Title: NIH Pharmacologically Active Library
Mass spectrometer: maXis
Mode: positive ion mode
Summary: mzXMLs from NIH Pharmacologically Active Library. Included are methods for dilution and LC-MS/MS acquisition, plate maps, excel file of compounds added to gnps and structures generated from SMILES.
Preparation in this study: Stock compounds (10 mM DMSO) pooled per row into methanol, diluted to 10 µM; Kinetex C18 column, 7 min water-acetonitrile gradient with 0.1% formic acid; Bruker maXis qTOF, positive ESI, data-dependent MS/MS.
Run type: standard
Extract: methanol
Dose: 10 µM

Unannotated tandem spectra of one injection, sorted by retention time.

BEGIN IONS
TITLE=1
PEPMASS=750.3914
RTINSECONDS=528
709.378 100
711.377 40
712.376 35
710.376 29
693.349 25
695.359 16
631.434 10
696.342 9
387.215 9
583.376 9
713.424 9
482.364 9
161.101 9
164.147 8
713.382 8
332.066 8
404.326 8
538.276 8
END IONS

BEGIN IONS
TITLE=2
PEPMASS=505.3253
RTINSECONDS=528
505.332 100
503.424 65
503.327 25
151.108 23
403.230 21
203.091 20
131.081 20
503.384 20
232.083 19
307.794 19
421.228 19
173.107 19
243.117 18
156.095 18
346.803 18
284.847 18
502.356 17
502.415 17
END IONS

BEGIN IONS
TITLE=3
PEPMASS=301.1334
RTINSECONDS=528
91.053 100
212.237 92
156.088 65
171.115 64
106.060 60
238.125 59
230.101 53
232.180 50
299.213 50
299.154 49
56.914 48
183.107 48
254.183 48
274.169 48
194.094 47
198.137 47
133.092 42
137.141 42
END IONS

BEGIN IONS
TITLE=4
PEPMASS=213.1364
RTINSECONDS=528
171.101 100
170.095 79
184.098 62
198.114 59
183.123 56
129.068 54
181.076 51
90.909 50
108.076 41
159.089 41
197.083 41
114.096 40
157.067 40
130.069 39
133.048 39
154.014 39
103.050 38
136.066 38
END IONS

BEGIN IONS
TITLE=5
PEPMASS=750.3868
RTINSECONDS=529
709.378 100
711.380 54
710.378 49
712.380 36
693.344 25
695.347 21
227.202 13
719.520 11
694.360 11
713.373 10
185.179 9
233.176 9
534.037 9
521.226 9
604.369 9
653.346 9
179.799 8
261.177 8
END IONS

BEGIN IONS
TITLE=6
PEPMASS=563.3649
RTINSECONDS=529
561.391 100
561.474 88
561.338 83
129.999 78
145.106 72
460.272 72
392.200 66
525.421 64
227.950 62
360.310 62
515.318 59
529.306 58
119.089 57
158.974 57
333.850 57
522.346 57
88.986 55
429.275 55
END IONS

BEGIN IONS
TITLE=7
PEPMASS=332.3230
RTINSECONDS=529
240.265 100
125.003 40
215.089 40
303.137 40
116.972 38
165.123 36
301.165 34
164.119 34
316.187 34
184.108 32
241.281 32
276.197 32
332.326 32
91.055 31
134.093 29
330.191 27
330.288 27
185.119 26
END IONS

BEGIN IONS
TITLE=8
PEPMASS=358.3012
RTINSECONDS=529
358.305 100
268.289 36
47.002 35
162.941 33
343.275 30
121.060 28
232.162 28
214.107 23
107.081 23
313.164 22
326.063 22
342.287 22
187.120 20
172.968 20
228.134 20
244.180 19
183.094 19
176.103 16
END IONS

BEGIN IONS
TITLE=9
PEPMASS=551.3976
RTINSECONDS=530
551.401 100
161.137 67
510.423 62
114.096 56
115.969 56
383.198 52
363.251 50
389.277 50
159.087 46
175.950 45
194.997 45
346.341 45
199.930 44
296.321 44
298.338 43
548.414 43
396.251 40
459.385 40
END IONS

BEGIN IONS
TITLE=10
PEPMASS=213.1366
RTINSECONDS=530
171.104 100
128.061 61
183.092 61
170.085 34
184.105 33
144.094 29
171.123 29
172.119 28
184.096 27
186.109 26
194.086 24
155.060 23
210.118 23
213.138 23
176.058 22
120.088 21
155.068 21
197.109 21
END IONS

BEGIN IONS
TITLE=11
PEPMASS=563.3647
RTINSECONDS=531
561.399 100
553.442 86
560.516 81
525.448 71
158.964 69
235.956 69
114.086 68
196.118 67
199.151 65
460.110 65
520.387 63
548.419 63
552.824 63
122.098 61
200.094 60
245.189 58
466.163 57
468.305 57
END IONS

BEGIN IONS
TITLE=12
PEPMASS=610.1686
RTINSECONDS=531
607.380 100
285.011 80
608.401 79
266.996 71
355.070 71
239.099 64
281.050 58
418.978 52
356.071 47
265.026 46
607.458 45
221.085 42
284.058 40
333.167 39
90.979 36
533.481 35
545.129 34
286.995 33
END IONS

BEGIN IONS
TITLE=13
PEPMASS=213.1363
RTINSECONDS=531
184.106 100
171.101 79
183.097 75
155.063 58
156.084 58
143.080 57
172.111 54
153.067 52
198.117 51
130.065 50
211.138 50
157.087 49
158.098 47
195.095 47
115.049 46
157.065 44
169.073 43
168.091 42
END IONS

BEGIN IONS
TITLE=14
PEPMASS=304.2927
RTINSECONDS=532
91.055 100
212.235 47
213.236 36
172.113 35
273.152 32
106.062 30
304.297 30
243.189 29
245.177 29
187.112 28
172.074 27
260.139 27
211.138 26
250.160 26
289.136 26
92.078 24
158.096 24
302.245 23
END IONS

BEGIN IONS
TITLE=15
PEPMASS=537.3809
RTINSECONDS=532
369.200 100
162.098 65
319.810 62
142.063 57
149.045 57
348.217 53
535.257 53
197.003 52
308.333 52
535.398 52
197.965 51
123.119 50
145.092 50
267.009 50
336.806 50
152.840 49
301.096 49
281.064 48
END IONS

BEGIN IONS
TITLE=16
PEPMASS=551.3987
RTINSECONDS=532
551.405 100
549.842 70
551.396 60
299.354 47
446.322 47
549.324 45
188.159 44
178.084 41
172.934 40
330.882 39
549.400 39
468.413 38
267.211 37
187.148 36
512.327 36
288.186 35
314.257 35
437.219 34
END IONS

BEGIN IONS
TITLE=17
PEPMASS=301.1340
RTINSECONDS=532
185.116 100
212.237 73
299.148 54
91.051 53
133.078 44
148.109 41
286.125 38
172.121 37
260.143 35
196.088 32
270.088 32
145.089 30
150.094 30
239.162 30
159.097 29
175.024 27
200.138 27
282.193 27
END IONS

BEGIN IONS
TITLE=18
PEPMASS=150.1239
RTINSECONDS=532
135.104 100
120.078 79
107.074 62
105.072 59
106.063 56
134.098 53
119.974 52
132.078 50
133.085 47
146.098 45
121.079 38
122.094 37
END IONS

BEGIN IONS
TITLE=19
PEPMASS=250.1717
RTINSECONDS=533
176.142 100
248.237 52
178.103 50
204.077 47
188.104 38
205.178 38
148.111 37
144.074 36
166.050 36
182.090 33
208.100 31
94.064 27
175.934 10
END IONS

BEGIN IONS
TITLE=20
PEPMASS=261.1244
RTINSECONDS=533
185.116 100
187.102 63
244.165 59
247.122 56
230.098 54
192.070 49
245.127 45
95.047 43
174.125 38
233.106 38
188.137 37
186.114 35
159.109 34
160.112 34
162.091 33
161.106 20
END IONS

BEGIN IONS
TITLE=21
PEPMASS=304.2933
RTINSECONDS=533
212.237 100
91.052 57
218.180 27
260.143 25
172.111 24
151.012 24
80.932 22
107.069 21
186.133 21
157.097 20
290.149 20
161.116 19
213.239 19
222.113 18
260.737 18
148.111 18
172.788 18
116.965 17
END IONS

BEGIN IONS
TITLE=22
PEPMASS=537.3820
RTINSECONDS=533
535.354 100
158.966 83
494.394 83
111.041 73
133.104 72
516.358 68
282.267 66
184.205 62
254.889 62
475.283 62
466.034 61
474.714 61
314.956 59
100.071 58
161.132 58
269.827 56
252.884 55
371.841 55
END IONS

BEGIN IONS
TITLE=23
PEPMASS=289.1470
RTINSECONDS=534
185.110 100
273.083 51
246.009 50
274.150 49
120.083 48
139.926 48
106.066 42
190.858 42
199.129 42
277.054 40
149.121 39
163.014 34
147.103 33
227.191 33
258.130 32
267.038 32
151.118 31
244.168 28
END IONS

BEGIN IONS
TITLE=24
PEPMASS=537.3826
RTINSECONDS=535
369.207 100
190.866 62
370.198 58
158.996 55
454.929 53
524.477 53
325.276 51
497.372 51
281.281 50
129.992 49
200.096 49
226.949 48
189.165 47
371.223 47
283.193 46
283.281 46
284.300 46
535.337 46
END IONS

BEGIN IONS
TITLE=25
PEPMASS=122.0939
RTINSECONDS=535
107.073 100
106.067 77
122.096 59
92.057 46
93.059 33
105.074 24
120.075 18
59.089 17
112.934 17
61.028 17
71.904 11
END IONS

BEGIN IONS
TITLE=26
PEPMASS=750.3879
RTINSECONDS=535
709.380 100
711.378 59
710.379 56
712.381 44
693.350 22
695.348 11
696.369 11
694.339 11
713.384 9
653.314 9
631.417 8
571.247 7
655.295 7
333.057 6
487.177 6
537.382 5
387.210 5
573.232 5
END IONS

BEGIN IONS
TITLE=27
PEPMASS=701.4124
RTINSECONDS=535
645.362 100
646.373 75
644.366 71
589.303 68
698.480 67
699.469 67
664.332 64
226.940 58
440.194 52
647.359 46
698.775 46
193.006 41
435.291 41
647.460 41
590.317 40
384.154 37
596.322 36
621.497 36
END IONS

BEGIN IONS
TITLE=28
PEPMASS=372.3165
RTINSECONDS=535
356.299 100
370.318 81
342.278 54
254.044 46
357.293 44
231.159 42
212.138 40
357.205 35
132.077 34
226.223 34
146.100 33
174.097 33
230.177 33
105.072 32
244.155 32
247.191 31
274.819 31
356.342 31
END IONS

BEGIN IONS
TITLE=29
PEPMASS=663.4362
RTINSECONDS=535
551.331 100
607.388 87
402.220 74
552.336 72
495.260 64
383.145 62
661.448 51
213.170 43
608.375 43
133.099 42
289.116 42
437.249 42
135.980 41
311.299 40
574.393 40
107.971 39
145.968 39
158.959 39
END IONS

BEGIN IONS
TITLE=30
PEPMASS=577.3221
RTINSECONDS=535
240.959 100
409.140 43
242.953 32
575.409 30
222.952 23
136.117 23
147.088 22
200.863 20
537.393 20
561.359 20
167.891 19
225.941 19
188.949 17
170.927 17
171.928 17
219.092 17
326.372 17
519.234 17
END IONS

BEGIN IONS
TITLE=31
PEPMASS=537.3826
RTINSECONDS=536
369.201 100
162.144 50
179.889 45
398.199 45
535.310 45
354.077 44
339.926 43
327.276 42
194.236 41
108.002 41
290.804 41
182.787 40
239.156 40
534.852 40
399.833 39
516.829 39
201.069 38
370.210 38
END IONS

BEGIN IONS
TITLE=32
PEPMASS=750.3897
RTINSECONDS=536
709.379 100
711.378 62
710.384 40
693.346 25
695.350 21
712.377 20
694.352 11
653.321 10
654.318 7
174.898 6
331.143 6
488.172 6
265.193 6
387.197 5
696.353 5
532.029 5
709.528 5
656.315 5
END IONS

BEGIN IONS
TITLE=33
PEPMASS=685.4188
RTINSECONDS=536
683.424 100
341.027 71
359.030 58
647.516 53
355.091 46
221.083 43
613.450 43
343.030 39
267.011 37
559.602 35
360.026 35
537.397 35
239.106 33
226.951 33
285.023 33
152.039 31
342.988 31
380.251 30
END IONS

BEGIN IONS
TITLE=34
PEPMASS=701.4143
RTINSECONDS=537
645.369 100
646.356 78
644.356 70
226.950 69
664.345 61
383.132 44
589.301 36
133.101 34
213.112 33
601.304 32
664.308 31
677.386 31
455.299 31
620.322 30
463.254 29
149.133 28
439.212 27
666.165 26
END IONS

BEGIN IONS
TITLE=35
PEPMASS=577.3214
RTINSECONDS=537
240.959 100
242.957 67
409.150 25
168.936 23
186.946 23
188.952 23
575.379 21
326.376 20
411.151 20
535.393 16
95.088 15
537.404 15
236.908 14
258.972 14
178.935 13
193.134 13
551.397 13
241.974 13
END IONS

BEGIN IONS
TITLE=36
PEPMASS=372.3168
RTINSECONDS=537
356.292 100
259.197 75
357.299 75
213.123 71
255.178 71
266.155 68
185.108 65
215.118 65
247.172 64
137.101 61
164.071 61
302.130 58
106.126 56
167.075 56
187.107 56
221.793 54
355.186 54
355.291 54
END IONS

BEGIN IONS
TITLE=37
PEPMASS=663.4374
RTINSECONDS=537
551.327 100
439.208 89
495.266 88
607.394 77
552.330 59
553.339 38
122.095 38
663.444 38
496.267 37
608.378 31
346.162 29
440.211 29
619.489 27
227.197 26
269.876 26
345.159 26
467.311 26
402.244 23
END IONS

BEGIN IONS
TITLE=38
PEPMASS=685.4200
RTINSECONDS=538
683.429 100
355.065 90
341.015 89
683.492 72
173.085 71
176.129 70
350.185 68
228.161 67
683.580 67
361.028 66
377.713 65
384.310 65
155.180 63
271.139 62
594.016 62
620.193 61
93.994 59
468.310 59
END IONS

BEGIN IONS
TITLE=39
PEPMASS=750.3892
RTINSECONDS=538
709.381 100
710.385 49
711.379 40
693.351 17
712.388 16
694.354 14
695.346 9
653.305 9
713.380 7
265.071 6
175.137 4
527.202 4
696.331 4
714.409 4
401.199 4
697.338 4
535.764 4
202.075 4
END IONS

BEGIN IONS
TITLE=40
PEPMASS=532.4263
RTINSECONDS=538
143.017 100
115.021 31
104.997 30
161.027 29
72.937 23
144.020 19
274.786 19
508.339 19
402.448 18
313.150 17
142.947 17
189.184 17
302.019 17
530.431 17
72.987 16
163.014 16
524.554 16
489.371 15
END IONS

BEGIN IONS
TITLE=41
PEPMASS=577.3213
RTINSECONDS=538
240.959 100
242.960 44
409.145 37
577.323 34
170.936 32
410.146 25
575.379 24
168.936 22
222.934 18
299.344 17
105.003 16
127.899 15
426.289 15
191.136 15
411.149 14
196.951 14
375.261 14
575.430 14
END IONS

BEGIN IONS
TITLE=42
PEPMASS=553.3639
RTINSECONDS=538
551.631 100
550.629 96
551.359 78
298.341 44
551.430 41
86.986 32
119.080 32
509.392 32
271.257 31
378.708 31
260.075 30
321.268 29
367.967 28
162.136 28
215.083 26
145.022 26
180.098 26
316.176 26
END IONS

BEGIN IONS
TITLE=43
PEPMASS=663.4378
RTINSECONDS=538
551.329 100
495.264 82
439.198 64
607.388 57
608.385 50
383.140 49
552.333 46
661.446 39
345.156 37
317.125 32
440.206 30
122.096 29
496.266 22
442.220 21
465.046 20
498.288 19
311.292 19
609.406 18
END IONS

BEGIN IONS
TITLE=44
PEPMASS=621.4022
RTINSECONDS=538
242.956 100
240.959 89
411.145 55
579.337 37
409.152 30
577.330 30
241.956 28
170.933 28
578.339 23
619.424 19
580.329 19
537.387 18
186.947 16
412.145 13
455.214 12
360.170 12
581.464 12
510.277 12
END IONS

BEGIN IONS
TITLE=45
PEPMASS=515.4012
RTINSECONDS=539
143.016 100
105.002 24
468.452 17
115.021 16
144.020 15
145.009 14
294.150 11
142.878 11
513.406 10
89.001 10
145.072 10
109.101 10
117.017 9
217.193 9
375.299 9
107.083 9
99.964 9
115.049 9
END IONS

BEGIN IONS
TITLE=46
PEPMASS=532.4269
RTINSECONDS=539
143.015 100
115.020 26
144.019 21
105.002 18
133.031 14
529.451 12
161.027 11
491.332 9
73.906 8
145.016 8
427.366 8
89.007 7
119.019 7
90.010 7
149.135 7
162.035 7
330.165 7
209.184 7
END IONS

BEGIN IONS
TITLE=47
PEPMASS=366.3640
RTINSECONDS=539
96.082 100
123.114 100
111.078 98
304.195 96
275.281 94
97.102 92
163.146 92
266.206 92
114.095 88
245.195 87
325.222 87
324.159 85
350.185 85
266.057 83
178.158 81
284.293 81
160.107 75
119.086 71
END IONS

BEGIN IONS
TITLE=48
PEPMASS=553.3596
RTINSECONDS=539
550.625 100
551.375 81
511.396 50
551.622 42
215.092 41
251.765 40
174.088 39
551.342 37
283.180 37
457.352 34
237.085 34
451.260 34
458.366 32
108.079 31
109.099 31
259.200 31
459.351 31
123.097 30
END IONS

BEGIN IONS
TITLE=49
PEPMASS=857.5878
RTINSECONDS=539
755.502 100
756.495 53
757.512 30
853.599 27
743.491 17
705.838 16
853.542 16
728.502 16
353.706 15
341.152 15
671.431 15
854.630 15
143.013 14
219.181 14
378.382 14
389.254 14
227.074 14
461.366 13
END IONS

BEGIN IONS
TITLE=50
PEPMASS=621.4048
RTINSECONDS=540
242.957 100
240.957 82
579.329 46
409.146 40
577.334 38
168.938 37
411.145 27
578.334 23
580.342 22
577.431 17
170.937 17
241.961 16
224.949 13
160.970 11
566.331 11
618.432 11
619.405 10
186.951 10
END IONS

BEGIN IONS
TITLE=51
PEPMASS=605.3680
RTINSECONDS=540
537.391 100
603.390 27
561.416 21
603.437 21
538.398 21
107.091 14
459.392 14
603.423 14
603.558 13
463.673 13
563.400 13
175.119 12
157.134 12
539.402 12
266.145 11
517.376 11
401.375 11
495.280 11
END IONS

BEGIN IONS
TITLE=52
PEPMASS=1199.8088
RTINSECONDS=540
537.394 100
538.397 36
685.432 19
539.395 14
686.426 8
540.391 5
538.337 4
921.558 4
531.258 3
220.184 3
730.297 3
456.195 3
536.542 3
677.347 3
913.606 3
126.058 3
538.227 3
538.462 3
END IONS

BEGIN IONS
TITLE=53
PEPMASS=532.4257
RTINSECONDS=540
143.015 100
115.019 18
133.031 17
105.001 14
144.020 11
491.330 11
530.378 10
263.964 8
47.935 7
471.464 7
195.047 7
398.247 7
65.953 6
145.010 6
161.024 6
479.405 6
447.185 6
161.135 6
END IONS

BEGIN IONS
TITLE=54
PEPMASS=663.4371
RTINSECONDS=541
551.332 100
607.394 73
608.387 51
439.207 47
552.333 46
495.268 42
496.272 31
553.345 22
497.272 20
661.447 19
445.381 16
307.114 16
304.258 16
327.095 15
329.074 15
346.164 15
441.209 15
345.160 14
END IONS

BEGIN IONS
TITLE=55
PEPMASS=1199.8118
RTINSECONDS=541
537.393 100
538.397 29
539.396 11
685.435 10
686.429 4
687.443 2
329.208 2
563.219 2
219.174 2
541.403 2
1197.761 2
END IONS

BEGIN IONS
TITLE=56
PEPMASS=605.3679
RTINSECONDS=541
537.391 100
539.388 74
538.393 59
527.115 50
603.399 50
137.120 45
204.075 41
328.955 40
268.224 38
538.569 35
563.430 35
135.121 35
514.434 34
331.244 33
463.245 33
122.096 32
557.358 32
602.550 32
END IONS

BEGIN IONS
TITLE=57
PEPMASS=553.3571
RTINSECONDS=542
551.632 100
550.619 73
298.347 72
551.442 59
313.182 46
451.235 46
551.365 45
159.117 44
536.414 42
323.266 41
109.105 40
159.019 39
221.142 38
345.164 38
383.861 38
498.248 38
307.219 37
121.098 36
END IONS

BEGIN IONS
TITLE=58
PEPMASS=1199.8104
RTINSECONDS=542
537.394 100
538.398 39
685.437 15
539.397 11
686.437 7
687.432 3
219.171 3
921.598 3
540.403 3
END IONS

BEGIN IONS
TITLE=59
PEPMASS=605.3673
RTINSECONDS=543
537.390 100
538.396 55
603.408 44
139.017 33
539.420 31
207.065 24
247.150 24
404.315 24
537.636 24
564.436 24
114.050 23
221.083 23
446.306 23
310.318 21
597.490 20
470.293 20
496.272 20
163.136 19
END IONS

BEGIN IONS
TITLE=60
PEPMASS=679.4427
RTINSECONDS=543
677.451 100
122.097 99
439.220 81
606.357 73
136.115 71
595.297 70
456.204 64
438.199 62
267.032 56
241.099 53
183.121 52
476.486 52
158.149 51
258.217 51
257.153 50
285.200 50
383.160 49
222.993 48
END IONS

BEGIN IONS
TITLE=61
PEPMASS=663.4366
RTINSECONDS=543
551.326 100
607.386 76
552.329 62
495.265 57
663.446 53
345.161 43
608.389 38
439.215 35
383.145 34
496.274 23
147.120 19
440.216 19
289.099 18
551.233 15
122.096 15
123.097 15
373.224 15
401.203 15
END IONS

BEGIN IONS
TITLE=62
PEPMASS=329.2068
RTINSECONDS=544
240.270 100
180.944 78
162.939 70
116.929 64
194.927 57
189.179 49
222.969 49
116.106 46
144.936 45
210.981 44
137.113 43
213.141 43
222.992 43
118.925 43
140.997 43
152.951 41
204.980 41
208.980 39
END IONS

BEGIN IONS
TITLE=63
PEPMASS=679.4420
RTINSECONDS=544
166.104 100
677.443 83
677.494 81
495.259 77
439.207 72
606.391 72
123.103 58
479.274 57
364.185 52
235.061 51
427.194 51
122.098 50
278.165 50
355.115 50
496.286 49
86.060 48
675.418 48
340.781 47
END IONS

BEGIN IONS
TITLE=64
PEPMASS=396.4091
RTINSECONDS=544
144.141 100
212.139 100
340.354 100
266.203 96
243.121 95
224.138 86
146.103 84
235.101 84
262.256 84
336.265 84
130.115 79
222.128 77
297.196 77
193.956 75
203.148 75
181.090 71
248.777 68
327.315 68
END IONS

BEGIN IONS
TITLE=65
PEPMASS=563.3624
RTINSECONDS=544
561.384 100
320.751 42
536.722 42
393.214 39
177.177 36
451.087 32
535.243 31
101.065 30
390.259 28
382.225 28
559.380 28
417.325 27
449.309 27
521.422 27
228.149 26
230.131 26
521.376 26
419.246 26
END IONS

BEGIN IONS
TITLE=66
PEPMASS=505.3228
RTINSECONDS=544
503.328 100
124.088 88
411.268 85
381.342 82
214.153 75
403.231 75
95.082 72
145.100 72
279.891 72
374.266 70
360.136 68
459.295 68
175.145 67
465.265 63
503.436 63
226.118 60
396.382 60
437.228 60
END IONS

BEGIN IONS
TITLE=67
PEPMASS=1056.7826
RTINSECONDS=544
538.398 100
537.394 84
539.397 47
540.396 9
541.396 2
END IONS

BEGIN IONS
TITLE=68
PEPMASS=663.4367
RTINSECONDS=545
551.323 100
552.328 36
495.273 35
607.389 31
496.274 28
608.392 27
440.217 22
439.200 19
383.144 16
609.400 15
136.113 12
661.444 12
439.238 12
345.155 11
285.254 11
607.470 11
607.289 10
173.118 10
END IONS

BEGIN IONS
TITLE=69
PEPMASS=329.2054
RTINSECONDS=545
162.933 100
218.989 67
194.933 60
196.913 58
91.057 57
172.948 56
132.104 53
205.000 52
166.959 51
94.079 49
196.102 49
232.201 49
116.942 48
237.984 48
98.975 47
121.089 47
134.938 47
92.919 46
END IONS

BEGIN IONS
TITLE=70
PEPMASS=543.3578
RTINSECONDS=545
540.404 100
245.015 73
541.420 71
164.930 69
180.945 62
329.104 55
539.400 53
182.952 52
305.693 49
405.144 47
352.139 46
275.185 45
188.965 43
236.954 43
135.118 42
178.957 42
182.934 42
205.191 42
END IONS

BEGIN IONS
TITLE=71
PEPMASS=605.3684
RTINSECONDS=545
537.398 100
538.395 80
603.420 44
539.401 35
540.385 24
165.161 22
561.409 22
276.213 20
211.106 19
537.460 18
219.004 18
585.701 17
117.017 17
375.249 17
424.409 17
445.272 17
136.110 16
312.239 16
END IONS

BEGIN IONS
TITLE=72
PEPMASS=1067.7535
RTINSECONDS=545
537.396 100
553.371 97
554.368 66
551.405 46
313.183 20
552.415 19
555.365 16
281.047 14
552.383 13
559.494 12
624.642 12
241.225 12
446.167 11
538.490 11
175.952 11
277.979 11
403.843 11
95.088 11
END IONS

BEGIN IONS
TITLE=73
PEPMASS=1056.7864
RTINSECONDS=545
538.398 100
537.394 93
539.396 47
540.396 14
541.400 3
END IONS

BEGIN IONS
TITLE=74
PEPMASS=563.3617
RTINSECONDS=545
561.377 100
188.099 88
302.275 75
206.155 72
75.067 71
304.674 70
214.086 67
260.740 67
205.173 64
413.880 64
523.404 64
547.371 64
473.397 62
560.454 62
255.146 61
104.999 59
281.301 59
135.109 58
END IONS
